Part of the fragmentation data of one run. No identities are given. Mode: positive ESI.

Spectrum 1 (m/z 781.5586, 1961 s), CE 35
|m/z|height|
|:---|:---|
|698.5005|100|
|500.5022|77|
|521.2724|76|
|502.3558|67|
|501.2093|66|
|598.6413|62|
|520.4050|59|
|763.5170|58|
|683.5292|57|
|685.8294|52|

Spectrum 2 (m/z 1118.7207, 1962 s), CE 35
|m/z|height|
|:---|:---|
|1083.0326|100|
|956.3604|76|
|817.4227|55|
|989.0854|44|
|794.5572|40|
|978.7926|33|
|1034.6401|30|

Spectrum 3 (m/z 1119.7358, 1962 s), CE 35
|m/z|height|
|:---|:---|
|956.9528|100|
|1090.4880|62|
|1110.4377|57|
|810.1660|56|
|687.3901|48|
|1091.2207|47|
|363.3971|32|
|939.4460|31|
|688.5775|20|
|921.5081|20|

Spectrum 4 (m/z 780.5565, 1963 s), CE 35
|m/z|height|
|:---|:---|
|520.4410|100|
|442.2568|45|
|500.4705|36|
|502.4426|36|
|597.6107|23|
|745.3423|18|
|697.3746|17|
|721.3073|16|
|518.2595|15|
|736.4434|15|

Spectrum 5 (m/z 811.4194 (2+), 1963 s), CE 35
|m/z|height|
|:---|:---|
|736.9498|100|
|680.2647|41|
|1165.5385|14|
|680.9500|12|
|788.2798|11|
|666.2540|9|
|722.7741|9|
|793.7084|8|
|789.0090|8|
|1164.4929|6|

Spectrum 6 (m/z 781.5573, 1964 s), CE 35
|m/z|height|
|:---|:---|
|500.3458|100|
|519.9642|72|
|501.3428|46|
|502.4275|44|
|717.0242|42|
|749.2247|42|
|503.2240|35|
|425.4493|30|
|642.3049|24|
|591.5397|22|

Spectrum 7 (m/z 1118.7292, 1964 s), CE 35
|m/z|height|
|:---|:---|
|794.0805|100|
|400.2013|52|
|975.9716|47|
|876.3770|40|
|956.5546|26|
|1072.2080|12|

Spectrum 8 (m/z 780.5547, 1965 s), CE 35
|m/z|height|
|:---|:---|
|500.5061|100|
|520.3461|73|
|518.4114|64|
|469.9726|45|
|761.5933|35|
|502.4815|31|
|501.3848|26|
|474.1423|25|
|753.4588|25|
|669.2422|21|

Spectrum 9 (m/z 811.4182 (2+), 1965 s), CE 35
|m/z|height|
|:---|:---|
|737.0794|100|
|680.5543|50|
|736.4459|26|
|788.4611|23|
|1165.5671|20|
|666.3001|13|
|722.8473|12|
|679.9106|12|
|1164.5032|9|
|794.0911|8|

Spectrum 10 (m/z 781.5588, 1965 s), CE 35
|m/z|height|
|:---|:---|
|503.3924|100|
|501.3725|96|
|466.2933|87|
|745.8456|60|
|651.2394|46|
|279.2374|45|
|502.3901|44|
|457.2018|38|
|520.1567|34|
|540.6359|32|

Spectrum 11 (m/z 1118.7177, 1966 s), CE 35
|m/z|height|
|:---|:---|
|902.5826|100|
|793.9294|93|
|870.2155|59|
|1060.4211|52|
|655.4838|20|
|948.4935|18|
|956.2274|15|
|665.9744|12|
|989.6160|11|
|647.1555|10|

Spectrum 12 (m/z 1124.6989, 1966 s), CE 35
|m/z|height|
|:---|:---|
|1066.6387|100|
|1066.0167|38|
|1106.5686|38|
|995.5925|7|
|1096.6254|5|

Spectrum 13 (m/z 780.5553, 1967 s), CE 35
|m/z|height|
|:---|:---|
|518.2947|100|
|500.4562|76|
|520.3544|75|
|762.3391|31|
|597.3781|28|
|502.4770|25|
|697.4080|23|
|730.7545|22|
|688.9317|19|
|469.2515|18|

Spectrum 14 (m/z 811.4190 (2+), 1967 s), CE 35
|m/z|height|
|:---|:---|
|736.7921|100|
|680.2595|52|
|737.4703|37|
|788.5357|29|
|1165.5857|19|
|680.9656|17|
|722.8311|13|
|666.2646|13|
|1164.6155|10|
|1066.5076|8|

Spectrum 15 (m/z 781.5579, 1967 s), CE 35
|m/z|height|
|:---|:---|
|500.4390|100|
|763.1714|77|
|501.4297|67|
|520.2447|62|
|698.5273|50|
|553.3802|44|
|555.6732|44|
|665.3104|39|
|521.2405|22|
|572.5488|18|

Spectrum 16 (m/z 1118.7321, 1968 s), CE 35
|m/z|height|
|:---|:---|
|794.4688|100|
|956.4640|86|
|776.0002|65|
|1100.3885|62|
|998.1296|50|
|1020.5742|45|
|1042.3892|39|
|779.3724|36|
|1045.8259|30|
|683.3428|26|

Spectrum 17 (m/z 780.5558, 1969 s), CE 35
|m/z|height|
|:---|:---|
|500.4352|100|
|520.4801|76|
|518.3623|38|
|597.5728|33|
|502.3289|32|
|680.8353|29|
|738.6476|26|
|443.4481|25|
|548.4201|24|
|697.3265|21|

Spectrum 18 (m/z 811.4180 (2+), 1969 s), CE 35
|m/z|height|
|:---|:---|
|736.7829|100|
|680.2993|50|
|737.4493|30|
|1165.4895|21|
|788.6923|20|
|666.1956|13|
|722.8328|13|
|681.0088|12|
|1164.4502|10|
|1222.5072|8|

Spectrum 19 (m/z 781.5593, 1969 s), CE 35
|m/z|height|
|:---|:---|
|500.5406|100|
|519.3657|79|
|502.5312|40|
|521.2517|28|
|501.3876|20|
|469.1650|15|
|697.5921|15|
|764.8622|14|
|639.9642|13|
|671.5917|12|

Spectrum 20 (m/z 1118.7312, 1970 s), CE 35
|m/z|height|
|:---|:---|
|956.4521|100|
|1082.2859|67|
|802.8440|53|
|1046.3516|49|
|970.5044|47|
|989.5024|34|
|1100.9003|21|
|908.0106|18|
|673.2891|15|
|931.6119|12|

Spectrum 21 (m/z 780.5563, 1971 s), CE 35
|m/z|height|
|:---|:---|
|502.4454|100|
|500.4464|90|
|520.2886|61|
|762.5536|18|
|597.4174|18|
|541.7041|16|
|518.0823|14|
|333.2189|10|
|651.3364|9|
|721.4715|7|

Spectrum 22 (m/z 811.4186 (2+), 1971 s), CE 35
|m/z|height|
|:---|:---|
|736.9924|100|
|680.3608|58|
|788.5394|18|
|722.9432|16|
|666.4678|13|
|1165.5261|13|
|1164.4841|6|
|1066.4839|6|
|1222.5264|6|
|793.9880|5|

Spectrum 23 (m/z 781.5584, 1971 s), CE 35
|m/z|height|
|:---|:---|
|502.5007|100|
|520.2450|74|
|683.8422|62|
|518.2001|53|
|521.3781|40|
|500.3823|37|
|501.5062|29|
|666.4014|27|
|760.8546|26|
|564.0084|26|

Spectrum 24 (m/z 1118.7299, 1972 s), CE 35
|m/z|height|
|:---|:---|
|610.6184|100|
|989.5929|85|
|954.9058|48|
|1019.1251|35|
|607.3073|31|
|956.2223|31|
|681.3480|15|
|668.5343|12|

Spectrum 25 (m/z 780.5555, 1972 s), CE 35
|m/z|height|
|:---|:---|
|502.3423|100|
|500.4203|98|
|518.2696|74|
|520.0813|65|
|762.2057|42|
|597.5210|35|
|682.9145|23|
|728.4500|20|
|662.4966|16|
|444.2879|16|

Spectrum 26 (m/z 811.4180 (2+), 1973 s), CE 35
|m/z|height|
|:---|:---|
|736.7744|100|
|680.2213|60|
|737.3806|32|
|788.4291|26|
|1165.4810|24|
|680.9006|21|
|666.2027|16|
|722.7484|14|
|793.6625|11|
|728.0219|11|

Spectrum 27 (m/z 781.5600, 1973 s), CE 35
|m/z|height|
|:---|:---|
|501.8986|100|
|598.5711|57|
|722.5017|54|
|520.5532|48|
|517.9648|41|
|763.3788|37|
|554.6397|31|
|738.1891|31|
|704.5446|26|
|575.9657|24|

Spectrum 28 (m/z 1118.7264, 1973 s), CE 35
|m/z|height|
|:---|:---|
|838.7887|100|
|1079.8362|70|
|1043.5063|66|
|827.2627|60|
|1031.9834|54|
|957.1130|34|

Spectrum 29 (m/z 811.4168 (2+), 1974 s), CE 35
|m/z|height|
|:---|:---|
|737.0115|100|
|680.4205|51|
|1165.5524|17|
|723.0186|14|
|788.3355|14|
|736.3569|11|
|666.2059|9|
|793.6767|7|
|788.9369|7|
|1222.6001|7|

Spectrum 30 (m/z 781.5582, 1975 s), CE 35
|m/z|height|
|:---|:---|
|501.7608|100|
|762.9837|71|
|698.4487|66|
|502.4754|48|
|694.7961|42|
|500.4581|32|
|553.4396|29|
|521.2348|29|
|518.2861|29|
|520.1838|27|

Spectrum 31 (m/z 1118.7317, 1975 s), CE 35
|m/z|height|
|:---|:---|
|1068.6123|100|
|781.5135|82|
|396.9426|75|
|793.4297|57|
|827.5521|47|
|467.1846|38|
|1100.4041|26|
|681.4219|26|

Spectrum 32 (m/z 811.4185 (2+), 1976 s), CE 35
|m/z|height|
|:---|:---|
|736.9147|100|
|680.2750|42|
|1165.5232|16|
|680.9907|16|
|723.0020|14|
|788.3331|13|
|666.3631|9|
|793.6840|8|
|1066.4932|7|
|1164.5570|7|

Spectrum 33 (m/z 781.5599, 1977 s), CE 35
|m/z|height|
|:---|:---|
|502.4305|100|
|518.4400|100|
|521.4257|82|
|520.4643|55|
|500.3976|55|
|503.2492|43|
|738.6526|36|
|470.6809|33|
|653.3614|26|
|598.3551|26|

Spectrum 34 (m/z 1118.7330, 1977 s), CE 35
|m/z|height|
|:---|:---|
|681.1844|100|
|833.2590|84|
|838.2863|79|
|1049.9854|70|
|358.2383|61|
|857.0466|41|
|667.3928|24|

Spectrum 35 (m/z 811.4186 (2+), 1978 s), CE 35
|m/z|height|
|:---|:---|
|736.8194|100|
|680.2610|42|
|788.5114|24|
|737.5463|22|
|681.0193|14|
|1165.5760|13|
|722.8677|13|
|666.4727|12|
|793.7923|10|
|1164.6160|9|

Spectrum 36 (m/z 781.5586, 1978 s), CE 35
|m/z|height|
|:---|:---|
|520.4326|100|
|763.7858|76|
|762.8610|69|
|737.3628|67|
|683.7569|56|
|503.3591|53|
|519.1049|48|
|584.4785|45|
|698.6696|38|
|518.1843|38|

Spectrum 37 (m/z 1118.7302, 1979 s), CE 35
|m/z|height|
|:---|:---|
|1080.7089|100|
|1100.9250|26|
|960.5380|26|
|956.3705|21|

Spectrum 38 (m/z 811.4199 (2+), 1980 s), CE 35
|m/z|height|
|:---|:---|
|736.9354|100|
|680.4706|46|
|788.5306|22|
|666.2344|13|
|1165.5758|12|
|722.9567|11|
|793.6176|9|
|1164.7334|9|
|679.8045|8|
|1222.4993|7|

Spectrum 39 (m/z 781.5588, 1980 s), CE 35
|m/z|height|
|:---|:---|
|763.0891|100|
|500.3770|82|
|521.3170|59|
|502.3691|54|
|503.2842|50|
|519.2485|43|
|716.9673|37|
|658.8003|29|
|640.3217|19|
|598.2448|19|

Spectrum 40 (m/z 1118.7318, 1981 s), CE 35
|m/z|height|
|:---|:---|
|959.4667|100|
|985.3459|90|
|1015.1002|59|
|1090.3428|47|
|606.4664|38|
|914.3632|35|
|614.5929|19|

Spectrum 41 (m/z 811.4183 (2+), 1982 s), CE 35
|m/z|height|
|:---|:---|
|736.7864|100|
|680.2117|54|
|737.4628|44|
|788.5378|30|
|1165.5164|23|
|680.9673|17|
|666.2395|16|
|1164.5447|12|
|722.7739|11|
|793.9760|9|

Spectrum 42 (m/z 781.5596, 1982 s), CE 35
|m/z|height|
|:---|:---|
|502.2906|100|
|503.3454|99|
|763.1112|92|
|501.3063|58|
|500.5346|57|
|683.6498|55|
|520.4801|27|
|521.1743|26|
|697.3990|22|
|724.5284|21|

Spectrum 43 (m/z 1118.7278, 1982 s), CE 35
|m/z|height|
|:---|:---|
|956.3447|100|
|809.7395|89|
|610.4730|72|
|519.0237|39|
|955.2332|31|
|867.5029|28|
|908.4061|23|
|681.3276|16|

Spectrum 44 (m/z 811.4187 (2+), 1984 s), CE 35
|m/z|height|
|:---|:---|
|736.8242|100|
|680.2335|52|
|737.5422|25|
|788.4463|20|
|1165.4473|18|
|680.9918|15|
|722.8361|15|
|793.6180|11|
|666.3682|11|
|1066.4844|8|

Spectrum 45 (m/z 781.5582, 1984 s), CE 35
|m/z|height|
|:---|:---|
|502.4673|100|
|500.2171|67|
|501.3475|57|
|520.3037|53|
|681.5391|52|
|553.4219|45|
|651.5002|37|
|473.1052|33|
|671.6161|31|
|619.4243|27|

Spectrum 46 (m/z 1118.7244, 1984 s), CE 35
|m/z|height|
|:---|:---|
|1020.1355|100|
|657.4976|58|
|989.6705|56|
|666.3923|55|
|956.5819|53|
|835.4102|33|
|1074.3694|30|
|946.4025|17|

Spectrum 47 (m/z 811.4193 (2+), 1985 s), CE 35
|m/z|height|
|:---|:---|
|736.8041|100|
|680.5612|43|
|737.5309|23|
|788.5087|19|
|1165.5144|16|
|666.2593|15|
|679.8992|13|
|723.0604|12|
|1222.4453|8|
|1164.4480|7|

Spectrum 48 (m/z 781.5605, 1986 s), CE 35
|m/z|height|
|:---|:---|
|500.3171|100|
|520.2365|61|
|501.2175|54|
|620.0128|39|
|716.9785|39|
|651.2318|34|
|598.2836|32|
|502.2943|29|
|764.3835|27|
|688.7737|25|

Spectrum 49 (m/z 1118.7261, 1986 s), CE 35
|m/z|height|
|:---|:---|
|1100.6602|100|
|867.6541|42|
|434.1791|40|
|648.3286|29|
|1083.2101|22|
|956.2495|22|
|827.4504|13|
|817.4340|8|

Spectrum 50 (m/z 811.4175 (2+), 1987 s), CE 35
|m/z|height|
|:---|:---|
|736.9655|100|
|680.4852|37|
|788.4568|21|
|722.9792|12|
|1165.4663|12|
|666.1708|11|
|679.8781|10|
|793.6059|7|
|1222.4918|7|
|1164.5017|6|

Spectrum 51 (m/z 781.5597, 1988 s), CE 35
|m/z|height|
|:---|:---|
|762.8453|100|
|500.4777|45|
|763.5565|38|
|521.4694|35|
|503.4920|33|
|756.7697|31|
|572.5043|23|
|651.2517|20|
|501.3825|17|
|649.2486|17|

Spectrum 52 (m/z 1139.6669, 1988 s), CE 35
|m/z|height|
|:---|:---|
|1081.5710|100|
|1121.5315|37|

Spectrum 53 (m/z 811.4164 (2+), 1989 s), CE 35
|m/z|height|
|:---|:---|
|736.9455|100|
|680.4284|48|
|788.4909|21|
|1165.5574|15|
|722.9227|14|
|666.1756|14|
|793.9739|8|
|1222.5718|7|
|1066.4878|6|
|1164.5210|6|

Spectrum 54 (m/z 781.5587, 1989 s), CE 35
|m/z|height|
|:---|:---|
|500.4194|100|
|520.4222|70|
|683.4330|54|
|519.5622|44|
|503.2655|44|
|761.2633|35|
|502.0178|34|
|518.0953|33|
|583.4102|32|
|540.2999|27|

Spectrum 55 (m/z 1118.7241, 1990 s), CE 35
|m/z|height|
|:---|:---|
|956.3595|100|
|681.7591|93|
|794.4971|86|
|1064.4380|60|
|1043.5776|52|
|939.5663|48|
|989.4058|41|
|892.5059|23|
|893.5869|21|
|648.4658|17|

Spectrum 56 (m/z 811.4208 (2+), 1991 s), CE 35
|m/z|height|
|:---|:---|
|737.2170|100|
|680.3809|62|
|736.5798|36|
|788.5352|20|
|1165.5266|18|
|722.9886|12|
|793.5801|11|
|666.5797|10|
|1164.4670|7|
|1066.4774|7|

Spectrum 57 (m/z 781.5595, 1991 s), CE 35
|m/z|height|
|:---|:---|
|520.3411|100|
|500.3637|67|
|519.6832|62|
|502.3922|54|
|619.5467|44|
|683.2885|40|
|439.4365|35|
|521.3735|30|
|518.4006|26|
|589.8860|25|

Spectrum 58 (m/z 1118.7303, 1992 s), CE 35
|m/z|height|
|:---|:---|
|989.0981|100|
|956.2534|78|
|1089.2622|74|
|1100.6477|68|
|827.4714|65|
|1082.1564|50|
|680.8115|39|
|955.4655|34|

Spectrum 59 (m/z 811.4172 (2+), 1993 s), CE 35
|m/z|height|
|:---|:---|
|737.0740|100|
|680.4694|52|
|722.9490|22|
|736.4722|22|
|1165.5129|20|
|788.4766|20|
|666.3375|15|
|679.8079|13|
|1164.5396|10|
|1222.4949|8|

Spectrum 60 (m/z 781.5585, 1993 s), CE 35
|m/z|height|
|:---|:---|
|762.6672|100|
|500.8140|90|
|521.4500|85|
|503.5736|52|
|640.3965|32|
|502.1468|30|
|518.5815|29|
|698.1336|27|
|583.4849|24|
|501.4514|24|

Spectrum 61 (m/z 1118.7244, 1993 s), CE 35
|m/z|height|
|:---|:---|
|827.2870|100|
|956.0198|98|
|1018.4221|63|
|794.9462|57|
|936.7601|29|
|576.4587|22|
|940.1711|22|
|681.0565|19|
|786.5569|19|
|1100.7419|18|

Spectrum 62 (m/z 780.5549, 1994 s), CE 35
|m/z|height|
|:---|:---|
|502.3417|100|
|500.2769|95|
|682.5954|64|
|492.3101|21|
|636.8769|19|
|745.2196|15|
|583.5287|15|
|730.7448|15|
|520.4742|12|
|443.1406|11|

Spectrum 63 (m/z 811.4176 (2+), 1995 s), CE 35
|m/z|height|
|:---|:---|
|736.9370|100|
|680.3918|44|
|1165.5557|14|
|722.9324|13|
|788.3143|13|
|666.2726|11|
|788.9631|8|
|793.6528|7|
|1222.5381|7|
|728.1648|6|

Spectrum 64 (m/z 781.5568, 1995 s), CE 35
|m/z|height|
|:---|:---|
|501.6022|100|
|683.6776|85|
|520.3384|63|
|519.2823|56|
|500.3737|33|
|596.6421|30|
|698.5348|29|
|503.1771|28|
|764.4871|23|
|488.3167|20|

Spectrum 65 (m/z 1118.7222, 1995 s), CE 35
|m/z|height|
|:---|:---|
|1100.2278|100|
|1060.4858|56|
|624.1439|48|
|955.8262|47|
|551.3406|42|
|990.1626|34|
|631.7446|20|
|746.5176|19|

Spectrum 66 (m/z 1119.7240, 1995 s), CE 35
|m/z|height|
|:---|:---|
|957.1534|100|
|558.4629|43|
|649.7786|41|
|835.1383|36|
|1063.1771|25|
|838.1797|19|
|839.6041|15|
|731.2681|15|
|809.9454|12|
|940.5753|10|

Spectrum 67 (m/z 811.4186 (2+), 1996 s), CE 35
|m/z|height|
|:---|:---|
|736.9399|100|
|680.2058|39|
|1165.5486|15|
|681.0800|12|
|788.2719|11|
|666.2330|11|
|722.8157|11|
|1164.5432|8|
|1222.5996|7|
|794.0566|6|

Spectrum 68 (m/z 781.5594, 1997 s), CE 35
|m/z|height|
|:---|:---|
|501.9000|100|
|520.4362|100|
|502.5718|99|
|518.5734|81|
|500.5399|57|
|597.6320|53|
|619.2207|44|
|519.3854|30|
|521.3978|28|
|651.3690|28|

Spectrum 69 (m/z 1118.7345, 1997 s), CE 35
|m/z|height|
|:---|:---|
|890.4600|100|
|989.3269|91|
|1087.4885|91|
|610.5529|85|
|486.3876|69|
|956.0275|62|
|908.5387|51|
|665.1685|46|
|1100.6287|32|
|618.5389|29|

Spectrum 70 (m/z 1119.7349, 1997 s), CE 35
|m/z|height|
|:---|:---|
|1090.5754|100|
|674.7511|58|
|795.3424|30|
|609.2534|25|
|882.4692|18|
|403.1763|17|
|1003.1047|14|
|828.2623|11|
|743.9474|10|
|485.0130|9|

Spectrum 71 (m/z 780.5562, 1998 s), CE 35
|m/z|height|
|:---|:---|
|520.3962|100|
|500.3860|92|
|502.2585|91|
|762.2989|60|
|518.3663|36|
|559.3283|14|
|743.9921|13|
|697.4018|13|
|413.1082|13|
|492.3054|11|

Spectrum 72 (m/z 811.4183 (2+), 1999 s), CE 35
|m/z|height|
|:---|:---|
|736.7916|100|
|680.2456|48|
|737.4791|33|
|1165.5750|19|
|680.9681|16|
|788.3017|13|
|793.6271|12|
|666.2697|12|
|722.8098|10|
|1164.6112|9|

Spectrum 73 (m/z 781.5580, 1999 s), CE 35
|m/z|height|
|:---|:---|
|763.2274|100|
|501.2064|44|
|502.4968|25|
|520.1964|22|
|598.6663|22|
|535.4011|19|
|532.4197|14|
|764.4703|14|
|669.3093|13|
|749.6897|12|

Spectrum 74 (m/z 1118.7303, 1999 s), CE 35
|m/z|height|
|:---|:---|
|938.7180|100|
|956.4114|94|
|758.9666|78|
|1011.5605|46|
|794.6047|44|
|1100.6023|42|
|768.7268|22|
|725.5691|21|
|682.5895|18|

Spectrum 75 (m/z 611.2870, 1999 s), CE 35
|m/z|height|
|:---|:---|
|450.1964|100|
|399.3407|91|
|398.2865|53|
|449.2328|51|
|579.3069|33|
|397.2151|33|
|448.3059|17|
|195.0516|14|
|369.3350|11|
|370.3522|11|

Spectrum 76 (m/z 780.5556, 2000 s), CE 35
|m/z|height|
|:---|:---|
|502.3748|100|
|762.3235|86|
|520.0336|84|
|500.3405|61|
|751.3035|46|
|550.1320|43|
|518.3190|38|
|597.7487|36|
|665.9748|15|
|747.7232|14|

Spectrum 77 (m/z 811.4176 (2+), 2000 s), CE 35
|m/z|height|
|:---|:---|
|736.7377|100|
|680.2313|48|
|737.5358|45|
|788.4554|22|
|1165.5441|17|
|680.9749|14|
|666.2208|12|
|1222.5179|11|
|793.5648|10|
|722.8095|8|

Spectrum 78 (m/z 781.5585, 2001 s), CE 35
|m/z|height|
|:---|:---|
|763.2899|100|
|723.5317|94|
|521.3850|93|
|520.1210|58|
|553.5167|44|
|519.3210|39|
|698.3986|38|
|502.6019|34|
|736.9258|31|
|551.4435|29|

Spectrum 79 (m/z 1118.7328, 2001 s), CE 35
|m/z|height|
|:---|:---|
|1100.5607|100|
|964.8467|95|
|530.6014|95|
|1101.3241|81|
|838.2715|65|
|892.4009|62|
|956.1760|25|

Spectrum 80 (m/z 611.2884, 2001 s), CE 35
|m/z|height|
|:---|:---|
|450.3438|100|
|399.2767|81|
|449.2666|68|
|398.2653|61|
|579.1554|45|
|397.2222|33|
|448.3056|21|
|194.9557|15|
|438.2916|13|
|196.0591|9|

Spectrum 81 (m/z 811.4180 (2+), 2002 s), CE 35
|m/z|height|
|:---|:---|
|736.7684|100|
|680.2475|52|
|737.4688|32|
|788.5181|22|
|681.0348|17|
|1165.5425|17|
|722.8032|16|
|666.4952|13|
|793.6986|11|
|728.0726|10|

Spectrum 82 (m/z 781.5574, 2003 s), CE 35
|m/z|height|
|:---|:---|
|501.5404|100|
|763.2229|82|
|683.6624|82|
|503.5233|65|
|500.4081|62|
|518.2663|54|
|521.0200|33|
|478.2664|28|
|598.7347|27|
|351.2654|22|

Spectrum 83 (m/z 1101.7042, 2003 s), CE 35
|m/z|height|
|:---|:---|
|666.3663|100|
|665.3104|71|
|1084.5139|41|
|648.2466|24|
|1044.4279|22|
|486.3036|21|
|647.2825|15|
|485.2150|10|
|608.3378|9|
|971.4869|7|

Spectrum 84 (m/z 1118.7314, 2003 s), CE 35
|m/z|height|
|:---|:---|
|954.5614|100|
|1100.4209|69|
|435.3952|59|
|813.3458|37|
|579.3584|26|
|956.7507|21|
|914.5991|16|
|839.8829|15|
|881.8369|14|
|989.8062|8|

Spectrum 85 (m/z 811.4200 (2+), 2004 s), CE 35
|m/z|height|
|:---|:---|
|736.7827|100|
|680.3874|71|
|737.4860|32|
|788.5084|25|
|1165.5432|19|
|722.8891|16|
|666.5423|11|
|1164.6677|10|
|1222.5530|9|
|793.9789|9|

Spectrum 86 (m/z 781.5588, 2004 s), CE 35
|m/z|height|
|:---|:---|
|503.4084|100|
|502.4650|98|
|598.4780|47|
|500.2947|46|
|518.2071|44|
|698.5893|36|
|521.3915|33|
|764.0826|33|
|501.4951|33|
|641.2163|31|

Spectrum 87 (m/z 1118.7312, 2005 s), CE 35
|m/z|height|
|:---|:---|
|1060.2615|100|
|696.2099|78|
|838.2931|70|
|794.1533|50|
|817.2975|36|

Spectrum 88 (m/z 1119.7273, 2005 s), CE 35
|m/z|height|
|:---|:---|
|921.4385|100|
|1062.0955|79|
|982.2783|47|
|682.3004|31|
|912.1925|22|
|621.2412|21|
|859.8191|18|

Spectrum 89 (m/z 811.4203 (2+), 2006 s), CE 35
|m/z|height|
|:---|:---|
|736.7843|100|
|680.3763|65|
|737.4716|33|
|788.4858|26|
|1165.5273|18|
|722.9958|17|
|666.5154|13|
|793.6429|13|
|728.0898|9|
|1164.5120|9|

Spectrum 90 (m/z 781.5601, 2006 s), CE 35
|m/z|height|
|:---|:---|
|503.3044|100|
|520.4725|77|
|502.5658|71|
|500.4705|70|
|501.9494|69|
|582.7083|61|
|763.2822|55|
|521.3290|46|
|519.4976|34|
|650.3026|31|

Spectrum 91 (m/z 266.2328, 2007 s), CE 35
|m/z|height|
|:---|:---|
|238.0345|100|
|202.0656|60|
|249.1819|9|
|166.1061|8|
|248.1611|8|
|203.1799|6|
|194.9253|5|
|167.0670|5|
|223.1142|5|

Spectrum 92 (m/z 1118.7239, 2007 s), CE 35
|m/z|height|
|:---|:---|
|956.2665|100|
|826.3765|96|
|864.2416|76|
|1018.4846|74|
|811.1384|48|
|602.7188|31|
|647.1889|30|
|591.2798|21|
|1081.9529|21|

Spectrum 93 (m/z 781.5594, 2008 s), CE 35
|m/z|height|
|:---|:---|
|520.4001|100|
|502.5428|77|
|500.3102|67|
|503.5585|63|
|518.2701|52|
|716.6888|46|
|521.3752|44|
|501.2188|36|
|710.9465|30|
|408.1328|27|

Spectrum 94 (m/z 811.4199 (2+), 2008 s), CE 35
|m/z|height|
|:---|:---|
|736.9372|100|
|680.2559|38|
|1165.5005|15|
|788.3376|15|
|680.9633|12|
|666.4681|11|
|722.8713|9|
|1222.5242|8|
|1164.4830|7|
|794.0982|6|

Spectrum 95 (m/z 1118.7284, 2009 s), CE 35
|m/z|height|
|:---|:---|
|751.9209|100|
|989.4871|100|
|834.2600|95|
|1054.1486|84|
|827.5905|63|
|795.4774|58|
|1002.5225|34|
|1101.5786|27|
|956.7806|25|
|665.3563|24|

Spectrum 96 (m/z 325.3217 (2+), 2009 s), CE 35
|m/z|height|
|:---|:---|
|308.2971|100|
|269.3348|5|

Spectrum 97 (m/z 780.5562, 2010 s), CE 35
|m/z|height|
|:---|:---|
|502.2827|100|
|520.3267|83|
|500.4470|60|
|633.2368|44|
|499.8119|35|
|697.3438|28|
|518.3029|28|
|630.3732|24|
|571.5400|20|
|597.4936|14|

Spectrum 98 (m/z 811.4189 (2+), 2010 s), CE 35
|m/z|height|
|:---|:---|
|736.9258|100|
|680.5801|42|
|1165.5433|16|
|788.2977|14|
|679.8964|13|
|722.9760|13|
|666.2844|10|
|793.6078|8|
|788.9826|7|
|1066.4460|6|

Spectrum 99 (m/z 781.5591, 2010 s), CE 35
|m/z|height|
|:---|:---|
|501.5947|100|
|520.3568|66|
|519.4467|62|
|524.5799|43|
|724.6324|42|
|500.4470|39|
|683.7066|38|
|311.1267|33|
|762.7270|28|
|445.2868|27|

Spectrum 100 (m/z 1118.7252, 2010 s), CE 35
|m/z|height|
|:---|:---|
|1087.1346|100|
|818.3236|57|
|955.2823|38|
|827.6830|33|
|985.2455|32|
|1029.6011|27|
|486.0079|26|
|1013.9358|25|
|746.1499|24|
|1100.7111|24|

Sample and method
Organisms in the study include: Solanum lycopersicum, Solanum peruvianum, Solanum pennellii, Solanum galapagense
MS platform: LTQ-FT (Thermo Fisher Scientific)
Run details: tissue: fruit; cultivar: Furikoma; organism: Solanum lycopersicum
Study: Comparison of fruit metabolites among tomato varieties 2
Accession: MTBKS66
